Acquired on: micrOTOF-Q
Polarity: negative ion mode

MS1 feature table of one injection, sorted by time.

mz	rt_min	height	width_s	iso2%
306.934	0.04	2.8e2	5	-
158.981	0.04	2.8e2	2	-
276.946	0.04	2.2e2	2	-
235.924	0.06	3.8e2	3	-
384.940	0.06	2.7e2	2	-
288.938	0.06	3.2e2	5	-
210.948	0.07	4.6e2	6	-
384.934	0.08	3.4e2	2	-
239.911	0.08	2.2e2	3	-
158.977	0.09	4.6e2	3	-
394.884	0.09	1.9e2	2	-
210.951	0.09	4.8e2	3	-
582.878	0.09	2.2e2	4	-
256.955	0.10	3.9e2	6	-
492.895	0.10	2.0e2	1	-
130.966	0.11	4.0e2	2	-
256.950	0.11	3.1e2	3	-
372.899	0.11	1.9e2	2	-
512.858	0.13	2.0e2	2	-
306.932	0.14	3.4e2	5	-
294.954	0.14	4.8e2	2	-
440.888	0.15	2.6e2	4	-
206.971	0.15	5.7e2	5	-
194.903	0.15	1.7e2	4	-
512.865	0.17	2.0e2	3	-
210.952	0.17	5.7e2	3	-
158.980	0.17	3.1e2	3	-
239.900	0.17	2.0e2	4	-
256.952	0.19	4.4e2	2	-
384.933	0.19	4.3e2	5	-
574.846	0.19	1.7e2	3	-
208.963	0.20	2.6e2	5	-
378.920	0.21	7.8e2	5	-
528.836	0.22	1.7e2	3	-
235.927	0.22	3.3e2	3	-
512.850	0.22	2.7e2	3	-
344.940	0.22	2.6e2	2	-
514.883	0.22	2.6e2	3	-
362.939	0.22	2.4e2	2	-
146.945	0.22	1.8e2	5	-
158.979	0.23	3.3e2	4	-
276.950	0.23	3.0e2	8	-
226.964	0.24	4.8e2	5	-
288.940	0.25	3.5e2	8	-
206.971	0.27	6.8e2	4	-
158.984	0.27	3.0e2	4	-
514.896	0.28	2.5e2	3	-
276.943	0.28	2.4e2	2	-
580.843	0.28	1.8e2	2	-
428.887	0.28	2.6e2	5	-
446.903	0.29	4.7e2	3	-
306.936	0.30	2.7e2	3	-
384.935	0.31	2.8e2	1	-
180.975	0.31	4.4e2	3	-
256.955	0.31	3.8e2	3	-
502.889	0.32	2.8e2	2	-
508.877	0.32	2.7e2	3	-
372.901	0.32	2.1e2	2	-
362.940	0.33	5.1e2	3	-
496.879	0.33	4.0e2	2	-
492.891	0.33	2.1e2	2	-
208.960	0.33	8.2e2	3	-
294.950	0.33	7.1e2	5	-
412.913	0.33	4.7e2	2	-
408.928	0.34	8.1e2	3	-
338.919	0.34	6.0e2	3	-
428.899	0.34	2.5e2	3	-
539.886	0.34	1.9e2	1	-
344.921	0.34	6.6e2	2	-
474.884	0.34	5.7e2	3	-
542.866	0.34	4.9e2	3	-
324.940	0.34	4.9e2	2	-
406.901	0.35	7.9e2	2	-
278.938	0.35	3.8e2	3	-
456.926	0.35	2.7e2	2	-
558.842	0.35	1.8e2	2	-
532.875	0.36	6.3e2	2	-
584.886	0.36	6.1e2	3	-
160.975	0.36	6.0e2	2	-
323.942	0.36	5.4e2	3	-
503.920	0.36	5.0e2	2	-
454.924	0.36	4.7e2	3	-
292.929	0.36	3.5e2	3	-
116.988	0.36	3.3e2	3	-
544.854	0.36	3.1e2	3	-
534.883	0.36	2.6e2	2	-
526.883	0.36	3.8e2	2	-
682.896	0.36	2.5e2	3	-
291.941	0.36	1.9e2	3	-
486.885	0.37	5.3e2	2	-
586.890	0.37	4.6e2	2	-
630.885	0.37	2.7e2	2	-
646.859	0.37	2.1e2	2	-
426.909	0.37	3.8e2	2	-
115.989	0.37	2.8e2	3	-
652.872	0.37	2.7e2	3	-
554.873	0.38	4.7e2	2	-
130.967	0.38	3.6e2	10	-
424.906	0.38	7.3e2	2	-
244.940	0.38	6.4e2	2	-
446.849	0.38	5.9e2	2	-
372.898	0.38	4.5e2	2	-
517.140	0.39	6.4e2	2	-
250.894	0.39	6.3e2	1	-
410.866	0.39	6.0e2	2	-
166.932	0.39	3.5e2	1	-
128.961	0.39	8.2e2	2	-
639.001	0.39	2.3e2	2	-
131.047	0.39	2.0e2	3	-
409.091	0.40	7.4e2	4	-
539.059	0.40	6.6e2	2	-
197.066	0.40	4.0e2	1	-
477.035	0.41	6.0e2	1	-
419.017	0.41	4.7e2	2	-
509.036	0.41	4.1e2	3	-
555.036	0.41	7.9e2	2	-
745.127	0.41	5.5e2	2	-
442.080	0.41	3.0e2	2	-
453.018	0.42	7.1e2	3	-
132.030	0.42	5.7e2	4	-
430.151	0.42	4.8e2	2	-
562.108	0.42	3.5e2	3	-
151.060	0.43	7.0e2	4	-
767.186	0.43	6.8e2	3	-
179.055	0.43	7.4e2	7	-
803.172	0.44	7.8e2	3	-
135.031	0.44	5.7e2	2	-
855.212	0.44	3.7e2	2	-
694.165	0.44	3.6e2	3	-
677.177	0.44	3.0e2	3	-
903.274	0.45	5.4e2	3	-
430.159	0.45	5.8e2	2	-
741.193	0.45	1.7e2	2	-
473.164	0.46	8.6e2	2	-
431.140	0.46	6.7e2	4	-
513.090	0.46	6.0e2	3	-
381.089	0.46	5.2e2	6	-
458.188	0.46	4.5e2	2	-
491.164	0.46	4.2e2	2	-
429.125	0.46	3.1e2	3	-
146.046	0.47	8.2e2	3	-
623.199	0.47	5.2e2	3	-
470.151	0.47	2.1e2	2	-
319.048	0.47	5.8e2	3	-
745.112	0.47	3.9e2	3	-
816.275	0.47	3.0e2	2	-
507.153	0.48	7.0e2	2	-
165.040	0.48	4.1e2	2	-
281.084	0.48	3.8e2	3	-
697.205	0.48	3.9e2	4	-
135.027	0.50	8.0e2	5	-
877.282	0.50	6.1e2	5	-
697.218	0.50	3.8e2	4	-
904.776	0.50	3.6e2	3	-
245.045	0.50	4.5e2	3	-
585.144	0.50	4.4e2	3	-
817.259	0.51	7.2e2	6	-
1000.804	0.51	3.9e2	3	-
660.187	0.51	2.4e2	3	-
878.280	0.51	2.3e2	3	-
830.293	0.51	2.3e2	4	-
442.081	0.52	5.2e2	4	-
192.022	0.52	2.2e2	3	-
601.140	0.52	1.7e2	3	-
489.166	0.52	5.8e2	4	-
784.199	0.53	4.4e2	3	-
323.031	0.53	2.2e2	3	-
503.162	0.53	1.7e2	5	-
146.046	0.53	4.3e2	2	-
523.042	0.53	3.1e2	2	-
460.164	0.54	3.8e2	2	-
390.124	0.54	2.7e2	3	-
116.009	0.54	2.4e2	2	-
445.115	0.55	6.4e2	7	-
472.086	0.55	2.5e2	3	-
281.090	0.55	2.2e2	2	-
677.169	0.55	2.2e2	3	-
693.148	0.55	4.5e2	3	-
513.090	0.55	3.9e2	6	-
855.226	0.55	1.7e2	3	-
433.140	0.55	1.7e2	3	-
268.936	0.56	4.3e2	2	-
745.129	0.56	4.0e2	2	-
423.071	0.56	3.4e2	2	-
686.243	0.56	2.1e2	4	-
517.140	0.56	1.9e2	4	-
707.170	0.57	5.5e2	3	-
803.182	0.57	4.9e2	5	-
855.216	0.57	2.8e2	3	-
693.161	0.57	2.2e2	6	-
507.062	0.58	2.9e2	4	-
486.142	0.58	2.1e2	2	-
899.273	0.58	2.0e2	3	-
269.082	0.59	7.1e2	2	-
767.179	0.59	2.0e2	3	-
751.217	0.59	5.2e2	3	-
390.117	0.59	2.4e2	2	-
937.190	0.60	2.3e2	3	-
839.238	0.60	5.4e2	3	-
242.063	0.60	2.1e2	4	-
478.146	0.60	1.8e2	2	-
335.057	0.61	7.3e2	3	-
458.183	0.61	2.4e2	3	-
631.139	0.61	4.8e2	3	-
595.076	0.61	3.9e2	3	-
647.106	0.62	2.5e2	2	-
653.119	0.62	6.3e2	2	-
254.066	0.62	3.6e2	4	-
565.097	0.62	2.7e2	2	-
304.990	0.63	7.6e2	3	-
254.071	0.63	5.1e2	5	-
424.073	0.63	1.8e2	2	-
116.011	0.64	3.2e2	2	-
549.176	0.65	3.2e2	3	-
711.128	0.65	2.1e2	3	-
495.099	0.65	4.5e2	2	-
268.071	0.65	4.2e2	5	-
131.001	0.65	2.0e2	4	-
337.078	0.66	8.3e2	2	-
173.010	0.66	7.0e2	2	-
555.118	0.66	6.5e2	3	-
427.012	0.66	6.1e2	2	-
369.005	0.66	6.0e2	2	-
265.056	0.66	3.6e2	2	-
435.963	0.66	3.2e2	2	-
129.022	0.66	2.3e2	4	-
383.119	0.66	6.8e2	5	-
549.162	0.66	3.2e2	6	-
243.062	0.67	4.3e2	3	-
346.056	0.67	2.5e2	3	-
128.037	0.67	2.6e2	2	-
384.966	0.67	2.3e2	4	-
609.185	0.68	3.2e2	1	-
390.974	0.68	2.1e2	3	-
456.101	0.69	2.3e2	4	-
335.064	0.69	3.2e2	6	-
379.082	0.70	3.0e2	2	-
180.067	0.70	6.8e2	4	-
429.123	0.71	4.3e2	3	-
497.115	0.71	4.1e2	3	-
257.023	0.71	2.5e2	4	-
158.976	0.71	1.7e2	4	-
459.135	0.71	6.2e2	5	-
111.009	0.71	4.5e2	1	-
384.126	0.71	3.7e2	2	-
443.130	0.71	2.2e2	3	-
248.057	0.71	2.1e2	3	-
329.087	0.72	7.2e2	5	-
281.090	0.73	5.1e2	3	-
147.032	0.73	3.4e2	4	-
270.099	0.73	3.3e2	5	-
472.200	0.73	5.7e2	4	-
481.116	0.73	3.5e2	5	-
283.165	0.74	2.0e2	2	-
473.195	0.74	1.7e2	4	-
130.086	0.74	6.7e2	6	-
180.974	0.74	2.4e2	5	-
244.064	0.74	2.4e2	3	-
130.089	0.75	6.5e2	5	-
523.089	0.75	3.2e2	3	-
117.020	0.75	7.5e2	8	-
260.047	0.75	7.2e2	4	-
433.144	0.75	1.8e2	2	-
328.040	0.78	3.0e2	5	-
219.082	0.78	2.1e2	2	-
161.045	0.78	2.1e2	2	-
260.043	0.79	5.2e2	1	-
433.129	0.79	3.1e2	2	-
479.139	0.80	7.4e2	3	-
256.957	0.80	3.4e2	3	-
480.153	0.80	2.2e2	3	-
455.105	0.81	7.9e2	2	-
304.913	0.83	3.3e2	7	-
433.133	0.83	3.1e2	4	-
306.935	0.83	3.0e2	2	-
493.113	0.83	2.5e2	3	-
210.951	0.84	2.3e2	6	-
180.970	0.84	3.4e2	3	-
129.019	0.84	2.0e2	3	-
595.188	0.85	5.1e2	4	-
388.122	0.85	3.6e2	1	-
378.912	0.85	2.9e2	4	-
280.984	0.87	2.0e2	3	-
539.052	0.87	1.9e2	3	-
596.201	0.87	1.9e2	3	-
330.093	0.87	5.6e2	5	-
226.965	0.87	4.3e2	4	-
219.078	0.87	3.4e2	3	-
409.089	0.87	2.8e2	3	-
235.923	0.87	2.4e2	3	-
180.974	0.88	3.2e2	3	-
130.967	0.88	3.0e2	3	-
228.964	0.88	2.2e2	2	-
190.926	0.88	2.1e2	3	-
294.956	0.88	1.8e2	4	-
397.075	0.89	8.3e2	7	-
208.966	0.89	2.9e2	3	-
310.928	0.89	6.9e2	4	-
342.106	0.89	4.5e2	7	-
235.929	0.89	2.4e2	2	-
372.897	0.90	1.9e2	3	-
523.092	0.90	2.1e2	2	-
440.884	0.90	1.8e2	5	-
409.098	0.91	2.6e2	6	-
461.131	0.92	8.1e2	8	-
288.936	0.92	3.1e2	3	-
206.977	0.93	3.4e2	4	-
452.918	0.93	1.8e2	4	-
180.976	0.93	3.2e2	2	-
523.085	0.93	2.4e2	6	-
191.021	0.94	2.4e2	3	-
276.950	0.94	3.0e2	4	-
330.089	0.95	2.3e2	2	-
180.970	0.96	4.9e2	3	-
304.915	0.98	5.3e2	3	-
462.139	0.98	2.3e2	4	-
226.967	0.98	3.7e2	5	-
235.927	0.98	2.8e2	3	-
277.967	0.98	2.3e2	4	-
96.961	0.98	1.9e2	6	-
208.961	0.99	2.4e2	3	-
372.903	0.99	2.3e2	6	-
310.933	1.00	8.4e2	8	-
245.116	1.00	3.6e2	10	-
158.980	1.00	2.5e2	4	-
239.906	1.00	1.7e2	3	-
529.119	1.01	4.0e2	5	-
317.056	1.01	1.8e2	4	-
455.099	1.02	4.0e2	9	-
180.973	1.03	5.1e2	5	-
514.899	1.03	1.7e2	1	-
310.926	1.03	7.2e2	3	-
388.116	1.03	2.6e2	6	-
316.950	1.04	8.0e2	5	-
294.957	1.06	2.1e2	3	-
178.073	1.07	3.6e2	7	-
362.016	1.07	1.8e2	3	-
306.937	1.07	3.5e2	5	-
275.975	1.07	2.6e2	4	-
164.072	1.08	3.7e2	7	-
356.923	1.10	2.0e2	4	-
239.903	1.10	1.9e2	4	-
384.943	1.11	2.4e2	4	-
178.969	1.11	1.7e2	3	-
180.970	1.11	5.0e2	4	-
210.950	1.11	2.7e2	4	-
206.974	1.12	5.1e2	4	-
180.972	1.12	4.6e2	13	-
294.029	1.12	3.8e2	6	-
529.122	1.12	3.7e2	7	-
226.965	1.13	3.4e2	6	-
462.134	1.13	2.6e2	4	-
306.929	1.13	2.4e2	3	-
294.955	1.13	2.3e2	2	-
372.907	1.13	2.0e2	3	-
245.114	1.14	4.1e2	4	-
288.936	1.14	3.5e2	7	-
130.968	1.14	2.8e2	6	-
452.916	1.14	1.9e2	4	-
292.925	1.15	2.2e2	4	-
178.979	1.15	2.2e2	3	-
145.932	1.15	1.6e2	2	-
316.948	1.16	7.9e2	9	-
514.905	1.17	2.6e2	2	-
232.061	1.17	5.2e2	3	-
228.965	1.17	2.2e2	4	-
306.935	1.18	3.4e2	5	-
232.057	1.19	5.0e2	4	-
158.977	1.19	2.9e2	6	-
529.112	1.20	4.2e2	4	-
455.106	1.20	3.4e2	7	-
446.903	1.20	2.8e2	6	-
376.895	1.20	2.1e2	2	-
256.950	1.21	3.8e2	6	-
463.140	1.21	2.6e2	2	-
388.119	1.21	2.3e2	2	-
384.927	1.22	2.0e2	3	-
387.111	1.22	7.8e2	12	-
267.069	1.23	4.5e2	4	-
130.964	1.23	2.2e2	3	-
344.933	1.23	1.8e2	2	-
210.949	1.24	3.6e2	3	-
368.038	1.24	2.0e2	3	-
304.917	1.25	6.2e2	7	-
310.931	1.26	8.6e2	3	-
384.938	1.26	3.0e2	3	-
276.944	1.26	2.0e2	2	-
235.923	1.27	2.7e2	3	-
294.029	1.27	4.6e2	5	-
180.975	1.27	3.8e2	5	-
316.945	1.28	6.2e2	7	-
316.948	1.29	7.9e2	2	-
208.966	1.29	2.4e2	6	-
240.913	1.29	2.3e2	5	-
294.954	1.29	2.2e2	2	-
210.953	1.30	3.9e2	2	-
288.938	1.30	3.2e2	4	-
306.939	1.30	3.2e2	8	-
384.931	1.31	3.6e2	2	-
158.981	1.31	3.0e2	2	-
